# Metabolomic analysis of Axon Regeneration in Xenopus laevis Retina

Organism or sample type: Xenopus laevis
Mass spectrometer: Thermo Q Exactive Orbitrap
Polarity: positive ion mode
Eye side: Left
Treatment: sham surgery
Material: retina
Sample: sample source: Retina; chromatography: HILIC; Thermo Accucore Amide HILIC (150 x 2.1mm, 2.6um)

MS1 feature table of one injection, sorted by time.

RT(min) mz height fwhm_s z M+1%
1.18 483.1642 4.2e5 4 1 28
1.18 296.2941 4.2e5 4 - -
1.18 242.2837 4.0e5 4 - -
1.18 479.3580 4.0e5 4 1 28
1.18 140.0680 4.0e5 4 - -
1.18 487.3593 4.0e5 4 - -
1.18 449.2862 4.0e5 4 1 29
1.18 173.1071 4.0e5 5 - -
1.18 312.2889 3.9e5 4 - -
1.18 368.3514 3.9e5 4 1 34
1.18 443.3332 3.9e5 4 - -
1.18 685.3908 3.9e5 4 1 34
1.18 340.3202 3.8e5 4 - -
1.18 483.2472 3.8e5 4 1 22
1.18 111.0918 3.8e5 4 - -
1.18 437.2346 3.8e5 5 1 23
1.18 719.3520 3.7e5 4 1 33
1.18 543.2473 3.7e5 4 1 35
1.18 509.2864 3.6e5 4 1 27
1.18 188.1642 3.5e5 4 - -
1.18 437.1924 3.5e5 4 - -
1.18 121.9744 3.5e5 4 - -
1.18 581.3646 3.5e5 4 1 32
1.18 324.1503 3.5e5 4 - -
1.18 127.1229 3.4e5 4 - -
1.18 522.3180 3.4e5 5 1 35
1.18 526.4300 3.3e5 5 1 27
1.18 698.4223 3.3e5 5 1 40
1.18 251.1848 3.2e5 5 - -
1.18 348.3252 3.2e5 4 1 25
1.18 129.1386 3.2e5 5 - -
1.18 399.2496 3.1e5 4 1 23
1.18 615.3255 3.1e5 4 1 32
1.18 497.2346 3.1e5 4 1 21
1.18 664.4611 2.9e5 6 1 40
1.18 444.3305 2.9e5 5 1 40
1.18 228.1014 2.8e5 4 - -
1.18 174.1486 2.8e5 4 - -
1.18 571.2994 2.8e5 4 1 37
1.18 136.1119 2.8e5 4 - -
1.18 366.2913 2.8e5 4 - -
1.18 415.3019 2.7e5 4 - -
1.18 429.3176 2.7e5 4 - -
1.18 473.3437 2.7e5 4 - -
1.18 477.3424 2.7e5 4 1 31
1.18 202.1798 2.7e5 4 - -
1.18 482.4038 2.7e5 5 1 30
1.18 193.1810 2.7e5 5 - -
1.18 219.0946 2.6e5 5 - -
1.18 520.3314 2.6e5 5 - -
1.18 271.2738 2.6e5 4 - -
1.18 313.3204 2.6e5 4 - -
1.18 478.2917 2.6e5 5 - -
1.18 299.1205 2.6e5 4 - -
1.18 331.2083 2.6e5 4 - -
1.18 459.3279 2.6e5 4 - -
1.18 166.0860 2.5e5 5 - -
1.18 239.1484 2.5e5 4 - -
1.18 512.4144 2.5e5 5 - -
1.18 708.4874 2.5e5 5 1 35
1.18 516.2942 2.5e5 4 1 38
1.18 285.2894 2.5e5 4 - -
1.18 173.0782 2.4e5 6 - -
1.18 268.2112 2.4e5 4 - -
1.18 81.9883 2.4e5 4 - -
1.18 220.0899 2.4e5 4 - -
1.18 570.4559 2.4e5 5 1 32
1.18 108.0810 2.4e5 4 - -
1.18 371.0913 2.4e5 4 - -
1.18 498.3986 2.4e5 5 - -
1.18 625.3907 2.3e5 4 1 39
1.18 438.3778 2.3e5 4 1 31
1.18 461.3474 2.3e5 4 - -
1.18 91.0545 2.3e5 4 - -
1.18 729.4168 2.3e5 5 1 42
1.18 172.9795 2.3e5 5 - -
1.18 301.2154 2.2e5 4 - -
1.18 158.1537 2.2e5 4 - -
1.18 401.2864 2.2e5 4 - -
1.18 172.1693 2.2e5 4 - -
1.18 481.2607 2.2e5 4 - -
1.18 122.0964 2.2e5 5 - -
1.18 156.0419 2.2e5 5 - -
1.18 465.2603 2.2e5 4 - -
1.18 299.3052 2.2e5 4 - -
1.18 231.1268 2.2e5 5 - -
1.18 195.1489 2.2e5 4 - -
1.18 547.3593 2.1e5 4 - -
1.18 405.2601 2.1e5 4 - -
1.18 659.3517 2.1e5 4 - -
1.18 531.3855 2.1e5 4 - -
1.18 763.3780 2.1e5 4 1 38
1.18 342.1009 2.1e5 5 - -
1.18 206.1019 2.1e5 6 - -
1.18 454.3727 2.1e5 4 - -
1.18 503.3332 2.1e5 4 1 37
1.18 499.2211 2.1e5 4 - -
1.18 414.2143 2.0e5 5 - -
1.18 542.4247 2.0e5 5 1 37
1.18 120.0808 2.0e5 5 - -
1.18 182.1900 2.0e5 4 - -
1.18 541.2608 2.0e5 5 - -
1.18 614.4820 1.9e5 6 1 25
1.18 439.2212 1.9e5 4 - -
1.18 519.3282 1.9e5 4 - -
1.18 468.3884 1.9e5 5 - -
1.18 134.0962 1.9e5 5 - -
1.18 130.1589 1.9e5 5 - -
1.18 165.1384 1.9e5 5 - -
1.18 445.3123 1.9e5 4 - -
1.18 114.1278 1.9e5 4 - -
1.18 155.1540 1.9e5 4 - -
1.18 410.3465 1.9e5 4 - -
1.18 240.1800 1.8e5 4 - -
1.18 556.4403 1.8e5 5 1 43
1.18 254.2837 1.8e5 5 - -
1.18 228.2318 1.8e5 4 - -
1.18 302.2836 1.8e5 5 - -
1.18 186.1849 1.8e5 5 - -
1.18 148.1330 1.8e5 5 - -
1.18 338.2600 1.8e5 4 - -
1.18 591.3855 1.7e5 4 - -
1.18 148.0965 1.7e5 5 - -
1.18 387.0863 1.7e5 4 - -
1.18 196.2056 1.7e5 5 - -
1.18 200.2006 1.7e5 5 - -
1.18 272.2941 1.7e5 4 - -
1.18 564.3575 1.7e5 5 - -
1.18 399.3072 1.7e5 5 - -
1.18 141.1020 1.7e5 5 - -
1.18 330.3147 1.7e5 4 - -
1.18 228.1954 1.7e5 5 - -
1.18 374.3407 1.7e5 4 - -
1.18 240.9666 1.7e5 4 - -
1.18 226.9510 1.6e5 6 - -
1.18 577.3700 1.6e5 4 - -
1.18 368.4242 1.6e5 4 - -
1.18 424.3622 1.6e5 4 - -
1.18 277.0771 1.6e5 5 - -
1.18 144.1381 1.6e5 6 - -
1.18 172.1329 1.6e5 4 - -
1.18 484.3830 1.6e5 5 - -
1.18 518.3096 1.6e5 5 - -
1.18 356.3150 1.6e5 4 - -
1.18 742.4484 1.6e5 5 1 33
1.18 394.3517 1.6e5 4 - -
1.18 635.4117 1.6e5 4 - -
1.18 440.3569 1.5e5 5 - -
1.18 258.2784 1.5e5 4 - -
1.18 473.2633 1.5e5 5 1 46
1.18 270.3148 1.5e5 4 - -
1.18 215.1251 1.5e5 5 - -
1.18 285.3274 1.5e5 5 - -
1.18 349.2728 1.5e5 4 - -
1.18 400.3046 1.5e5 4 - -
1.18 158.9638 1.5e5 12 - -
1.18 114.0663 1.5e5 5 - -
1.18 528.4092 1.5e5 5 - -
1.18 214.2161 1.5e5 4 - -
1.18 434.3116 1.4e5 4 - -
1.18 312.3619 1.4e5 5 - -
1.18 459.3072 1.4e5 5 - -
1.18 503.3540 1.4e5 5 - -
1.18 224.1853 1.4e5 7 - -
1.18 371.2759 1.4e5 5 - -
1.18 169.1696 1.4e5 3 - -
1.18 572.4355 1.4e5 4 - -
1.18 517.3696 1.3e5 5 - -
1.18 563.3543 1.3e5 5 - -
1.18 773.4431 1.3e5 5 - -
1.18 396.3311 1.3e5 4 - -
1.18 385.2914 1.3e5 4 - -
1.18 669.4167 1.3e5 5 - -
1.18 405.0523 1.3e5 4 - -
1.18 489.3179 1.3e5 4 - -
1.18 703.3776 1.3e5 4 - -
1.18 421.2330 1.3e5 5 - -
1.18 242.1170 1.3e5 5 - -
1.18 713.4431 1.3e5 4 - -
1.18 585.2872 1.3e5 4 - -
1.18 600.4663 1.3e5 6 - -
1.18 525.2867 1.3e5 4 - -
1.18 434.2657 1.3e5 4 - -
1.18 280.2994 1.3e5 4 - -
1.18 575.4113 1.3e5 5 - -
1.18 461.2860 1.3e5 3 - -
1.18 370.3670 1.3e5 4 - -
1.18 252.1436 1.3e5 5 - -
1.18 317.0485 1.2e5 5 - -
1.18 328.2320 1.2e5 6 - -
1.18 116.1435 1.2e5 3 - -
1.18 658.5079 1.2e5 6 - -
1.18 164.0399 1.2e5 6 - -
1.18 475.3022 1.2e5 5 - -
1.18 752.5138 1.2e5 5 - -
1.18 242.2472 1.2e5 5 - -
1.18 533.3437 1.2e5 4 - -
1.18 289.1405 1.2e5 8 - -
1.18 328.3202 1.2e5 4 - -
1.18 505.3125 1.2e5 4 - -
